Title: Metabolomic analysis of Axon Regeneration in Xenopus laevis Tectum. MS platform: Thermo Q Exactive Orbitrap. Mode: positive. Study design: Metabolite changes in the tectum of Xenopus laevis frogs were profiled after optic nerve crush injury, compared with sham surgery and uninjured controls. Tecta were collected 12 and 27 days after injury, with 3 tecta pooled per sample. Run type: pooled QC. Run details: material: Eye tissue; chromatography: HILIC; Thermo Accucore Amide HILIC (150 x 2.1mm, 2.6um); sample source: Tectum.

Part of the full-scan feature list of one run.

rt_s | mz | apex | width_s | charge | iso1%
27 | 200.164 | 9.9e4 | 6 | - | -
27 | 212.200 | 9.6e4 | 10 | - | -
27 | 157.170 | 9.5e4 | 9 | - | -
27 | 747.403 | 9.5e4 | 4 | - | -
27 | 347.130 | 9.4e4 | 5 | - | -
27 | 259.115 | 9.1e4 | 4 | - | -
27 | 569.314 | 8.9e4 | 6 | - | -
27 | 556.441 | 8.8e4 | 4 | - | -
27 | 286.310 | 8.7e4 | 6 | - | -
27 | 403.192 | 8.6e4 | 6 | - | -
27 | 394.352 | 8.6e4 | 6 | - | -
30 | 79.990 | 3.1e5 | 4 | - | -
36 | 155.144 | 7.9e5 | 4 | - | -
36 | 664.462 | 7.7e5 | 4 | 1 | 40
36 | 100.112 | 7.6e5 | 4 | - | -
36 | 273.167 | 7.6e5 | 4 | 1 | 16
36 | 346.310 | 7.2e5 | 4 | 1 | 25
36 | 522.318 | 7.2e5 | 4 | 1 | 27
36 | 476.305 | 7.2e5 | 4 | 1 | 26
36 | 488.357 | 6.9e5 | 7 | 1 | 36
36 | 228.268 | 6.8e5 | 4 | 1 | 13
36 | 89.116 | 6.7e5 | 5 | - | -
36 | 105.104 | 6.7e5 | 4 | - | -
36 | 261.130 | 6.7e5 | 4 | 1 | 11
36 | 698.422 | 6.5e5 | 4 | 1 | 34
36 | 217.104 | 6.3e5 | 4 | - | -
36 | 326.377 | 6.2e5 | 4 | 1 | 29
36 | 153.138 | 6.1e5 | 4 | - | -
36 | 597.339 | 6.1e5 | 4 | 1 | 34
36 | 349.182 | 6.0e5 | 4 | 1 | 16
36 | 104.993 | 5.9e5 | 5 | - | -
36 | 328.232 | 5.9e5 | 4 | 1 | 14
36 | 365.156 | 5.6e5 | 4 | 1 | 13
36 | 553.313 | 5.4e5 | 4 | 1 | 34
36 | 94.066 | 5.4e5 | 5 | - | -
36 | 144.982 | 5.3e5 | 4 | - | -
36 | 587.274 | 5.1e5 | 4 | 1 | 30
36 | 196.206 | 5.1e5 | 4 | 1 | 19
36 | 641.365 | 4.8e5 | 4 | 1 | 35
36 | 631.300 | 4.7e5 | 4 | 1 | 38
36 | 318.278 | 4.7e5 | 4 | 1 | 29
36 | 675.326 | 4.6e5 | 4 | 1 | 24
36 | 130.159 | 4.6e5 | 4 | 1 | 18
36 | 409.183 | 4.6e5 | 4 | 1 | 16
36 | 444.331 | 4.6e5 | 4 | 1 | 28
36 | 321.130 | 4.6e5 | 4 | 1 | 14
36 | 119.118 | 4.4e5 | 4 | - | -
36 | 393.208 | 4.3e5 | 4 | - | -
36 | 101.108 | 4.3e5 | 4 | - | -
36 | 129.139 | 4.2e5 | 4 | - | -
36 | 182.190 | 4.1e5 | 4 | 1 | 17
36 | 242.284 | 4.0e5 | 4 | 1 | 20
36 | 296.294 | 4.0e5 | 4 | - | -
36 | 742.449 | 3.9e5 | 4 | 1 | 28
36 | 277.113 | 3.8e5 | 4 | 1 | 17
36 | 708.488 | 3.8e5 | 4 | 1 | 51
36 | 453.209 | 3.6e5 | 4 | 1 | 20
36 | 493.312 | 3.6e5 | 4 | 1 | 30
36 | 337.146 | 3.6e5 | 4 | 1 | 24
36 | 527.274 | 3.6e5 | 4 | 1 | 30
36 | 372.258 | 3.5e5 | 4 | 1 | 10
36 | 340.320 | 3.5e5 | 4 | - | -
36 | 520.331 | 3.5e5 | 7 | 1 | 23
36 | 106.065 | 3.5e5 | 4 | - | -
36 | 478.292 | 3.4e5 | 7 | 1 | 38
36 | 108.081 | 3.4e5 | 4 | - | -
36 | 543.247 | 3.4e5 | 4 | 1 | 20
36 | 685.391 | 3.4e5 | 4 | 1 | 30
36 | 141.138 | 3.3e5 | 4 | - | -
36 | 308.242 | 3.2e5 | 4 | - | -
36 | 314.305 | 3.2e5 | 4 | 1 | 25
36 | 97.076 | 3.1e5 | 4 | - | -
36 | 312.289 | 3.1e5 | 4 | - | -
36 | 202.180 | 3.0e5 | 4 | - | -
36 | 366.291 | 3.0e5 | 4 | 1 | 23
36 | 416.284 | 3.0e5 | 4 | - | -
36 | 270.279 | 3.0e5 | 4 | 1 | 22
36 | 368.424 | 2.9e5 | 4 | 1 | 34
36 | 71.074 | 2.9e5 | 5 | - | -
36 | 160.133 | 2.9e5 | 4 | - | -
36 | 509.287 | 2.9e5 | 4 | 1 | 31
36 | 719.352 | 2.9e5 | 4 | 1 | 31
36 | 208.118 | 2.8e5 | 8 | - | -
36 | 537.339 | 2.8e5 | 4 | 1 | 32
36 | 472.362 | 2.8e5 | 4 | 1 | 23
36 | 313.198 | 2.8e5 | 4 | - | -
36 | 150.128 | 2.7e5 | 4 | - | -
36 | 277.104 | 2.7e5 | 4 | - | -
36 | 127.123 | 2.6e5 | 4 | - | -
36 | 356.315 | 2.5e5 | 4 | - | -
36 | 437.235 | 2.5e5 | 4 | 1 | 25
36 | 786.475 | 2.5e5 | 4 | 1 | 31
36 | 114.128 | 2.5e5 | 4 | - | -
36 | 506.323 | 2.4e5 | 4 | 1 | 33
36 | 348.325 | 2.4e5 | 4 | - | -
36 | 331.208 | 2.4e5 | 4 | - | -
36 | 497.235 | 2.4e5 | 4 | - | -
36 | 338.260 | 2.3e5 | 4 | - | -
36 | 193.181 | 2.3e5 | 5 | - | -
36 | 550.349 | 2.3e5 | 4 | 1 | 35
36 | 114.066 | 2.3e5 | 4 | - | -
36 | 449.286 | 2.3e5 | 4 | 1 | 31
36 | 581.365 | 2.3e5 | 4 | 1 | 13
36 | 368.352 | 2.2e5 | 4 | - | -
36 | 313.321 | 2.2e5 | 4 | - | -
36 | 146.980 | 2.1e5 | 4 | - | -
36 | 516.388 | 2.1e5 | 4 | 1 | 35
36 | 571.300 | 2.1e5 | 4 | 1 | 27
36 | 91.055 | 2.1e5 | 4 | - | -
36 | 285.327 | 2.1e5 | 4 | - | -
36 | 374.341 | 2.1e5 | 4 | 1 | 28
36 | 483.247 | 2.0e5 | 4 | - | -
36 | 122.096 | 2.0e5 | 4 | - | -
36 | 560.415 | 2.0e5 | 4 | - | -
36 | 330.315 | 2.0e5 | 4 | - | -
36 | 212.149 | 2.0e5 | 4 | - | -
36 | 106.086 | 2.0e5 | 4 | - | -
36 | 729.417 | 1.9e5 | 4 | 1 | 61
36 | 158.154 | 1.9e5 | 4 | - | -
36 | 251.185 | 1.9e5 | 4 | - | -
36 | 215.125 | 1.9e5 | 4 | - | -
36 | 460.310 | 1.9e5 | 4 | - | -
36 | 752.514 | 1.9e5 | 4 | 1 | 69
36 | 312.362 | 1.8e5 | 4 | - | -
36 | 270.315 | 1.8e5 | 4 | - | -
36 | 239.148 | 1.8e5 | 4 | - | -
36 | 763.378 | 1.8e5 | 4 | 1 | 35
36 | 371.091 | 1.8e5 | 4 | - | -
36 | 296.242 | 1.8e5 | 7 | - | -
36 | 615.326 | 1.7e5 | 4 | 1 | 17
36 | 625.391 | 1.7e5 | 4 | - | -
36 | 165.138 | 1.7e5 | 4 | - | -
36 | 541.261 | 1.7e5 | 4 | - | -
36 | 659.352 | 1.7e5 | 4 | - | -
36 | 90.092 | 1.7e5 | 4 | - | -
36 | 88.076 | 1.7e5 | 5 | - | -
36 | 258.279 | 1.7e5 | 4 | - | -
36 | 370.367 | 1.7e5 | 4 | - | -
36 | 148.133 | 1.6e5 | 6 | - | -
36 | 773.444 | 1.6e5 | 4 | - | -
36 | 302.284 | 1.6e5 | 4 | - | -
36 | 594.375 | 1.6e5 | 4 | 1 | 26
36 | 174.149 | 1.6e5 | 5 | - | -
36 | 188.164 | 1.6e5 | 4 | - | -
36 | 564.357 | 1.6e5 | 8 | - | -
36 | 465.260 | 1.6e5 | 5 | - | -
36 | 499.221 | 1.6e5 | 4 | - | -
36 | 169.170 | 1.5e5 | 4 | - | -
36 | 144.138 | 1.5e5 | 4 | - | -
36 | 81.988 | 1.5e5 | 6 | - | -
36 | 140.068 | 1.5e5 | 4 | - | -
36 | 116.144 | 1.5e5 | 6 | - | -
36 | 121.974 | 1.5e5 | 3 | - | -
36 | 481.261 | 1.4e5 | 4 | - | -
36 | 97.040 | 1.4e5 | 5 | - | -
36 | 117.102 | 1.4e5 | 4 | - | -
36 | 254.284 | 1.4e5 | 4 | - | -
36 | 137.046 | 1.3e5 | 7 | - | -
36 | 71.082 | 1.3e5 | 4 | - | -
36 | 82.053 | 1.3e5 | 4 | - | -
36 | 136.112 | 1.3e5 | 4 | - | -
36 | 205.191 | 1.3e5 | 4 | - | -
36 | 120.081 | 1.3e5 | 6 | - | -
36 | 325.154 | 1.2e5 | 8 | - | -
36 | 145.133 | 1.2e5 | 4 | - | -
36 | 172.979 | 1.2e5 | 6 | - | -
36 | 604.441 | 1.2e5 | 4 | 1 | 21
36 | 608.384 | 1.2e5 | 4 | 1 | 17
36 | 240.967 | 1.2e5 | 4 | - | -
36 | 358.331 | 1.2e5 | 4 | - | -
36 | 285.290 | 1.2e5 | 4 | - | -
36 | 280.299 | 1.2e5 | 4 | - | -
36 | 255.156 | 1.2e5 | 4 | - | -
36 | 130.123 | 1.2e5 | 5 | - | -
36 | 272.294 | 1.2e5 | 6 | - | -
36 | 434.266 | 1.1e5 | 7 | - | -
36 | 155.154 | 1.1e5 | 4 | - | -
36 | 228.232 | 1.1e5 | 4 | - | -
36 | 86.095 | 1.1e5 | 4 | - | -
36 | 669.417 | 1.1e5 | 4 | - | -
36 | 400.305 | 1.1e5 | 8 | - | -
36 | 807.405 | 1.1e5 | 4 | - | -
36 | 158.964 | 1.1e5 | 5 | - | -
36 | 106.951 | 1.1e5 | 10 | - | -
36 | 830.501 | 1.0e5 | 4 | - | -
36 | 183.149 | 1.0e5 | 6 | - | -
36 | 181.170 | 1.0e5 | 4 | - | -
36 | 585.287 | 1.0e5 | 7 | - | -
36 | 214.216 | 1.0e5 | 5 | - | -
36 | 638.402 | 1.0e5 | 4 | - | -
36 | 428.336 | 1.0e5 | 7 | - | -
36 | 186.185 | 9.9e4 | 4 | - | -
36 | 648.467 | 9.9e4 | 4 | - | -
36 | 200.200 | 9.6e4 | 6 | - | -
36 | 425.286 | 9.5e4 | 7 | - | -
36 | 405.260 | 9.4e4 | 4 | - | -
36 | 796.540 | 9.3e4 | 4 | 1 | 70
36 | 340.393 | 9.2e4 | 4 | - | -
36 | 389.250 | 9.2e4 | 4 | - | -
36 | 299.305 | 9.1e4 | 4 | - | -
